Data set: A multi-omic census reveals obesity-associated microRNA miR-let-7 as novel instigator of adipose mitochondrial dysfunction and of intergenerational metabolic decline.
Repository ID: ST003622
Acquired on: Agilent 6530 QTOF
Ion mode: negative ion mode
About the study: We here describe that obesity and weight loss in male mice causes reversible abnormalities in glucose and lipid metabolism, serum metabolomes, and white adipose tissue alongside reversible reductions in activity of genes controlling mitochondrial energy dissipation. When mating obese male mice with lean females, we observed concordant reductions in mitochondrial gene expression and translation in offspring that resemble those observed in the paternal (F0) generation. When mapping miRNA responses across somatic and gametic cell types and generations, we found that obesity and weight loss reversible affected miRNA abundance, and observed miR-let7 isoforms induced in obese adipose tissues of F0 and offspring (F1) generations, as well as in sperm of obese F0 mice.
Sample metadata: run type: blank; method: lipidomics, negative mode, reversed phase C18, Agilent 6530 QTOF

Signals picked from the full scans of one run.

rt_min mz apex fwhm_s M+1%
13.39 138.025 9.4e2 21 -
13.40 179.067 1.2e3 7 -
13.40 1038.019 9.6e2 11 -
13.41 376.101 1.0e3 3 -
13.41 568.011 1.0e3 27 -
13.41 726.976 9.8e2 10 -
13.41 325.186 1.6e3 38 -
13.41 464.141 1.4e3 9 -
13.41 851.009 1.1e3 11 -
13.41 1103.001 9.3e2 18 -
13.42 217.126 1.7e3 10 -
13.42 239.001 1.7e3 8 -
13.42 423.124 1.4e3 16 -
13.43 732.995 1.5e3 46 -
13.43 221.008 1.2e3 13 -
13.43 489.297 9.6e2 12 -
13.43 743.017 9.2e2 4 -
13.44 203.035 1.7e3 6 -
13.44 415.308 1.1e3 16 -
13.44 189.090 1.0e3 13 -
13.44 732.020 9.8e2 18 -
13.44 363.990 9.6e2 4 -
13.45 560.998 1.2e3 8 -
13.45 157.124 1.1e3 17 -
13.45 1079.017 1.1e3 13 -
13.45 793.006 1.1e3 2 -
13.45 666.957 1.0e3 10 -
13.45 334.019 9.1e2 9 -
13.46 642.997 1.6e3 73 -
13.46 370.011 1.4e3 4 -
13.46 171.101 1.4e3 19 -
13.46 170.010 1.2e3 27 -
13.46 202.037 1.1e3 6 -
13.46 457.000 1.4e3 2 -
13.46 241.097 1.3e3 4 -
13.46 384.938 1.1e3 19 -
13.46 594.985 9.7e2 8 -
13.47 620.028 1.4e3 56 -
13.47 261.140 1.2e3 8 -
13.47 303.005 1.2e3 11 -
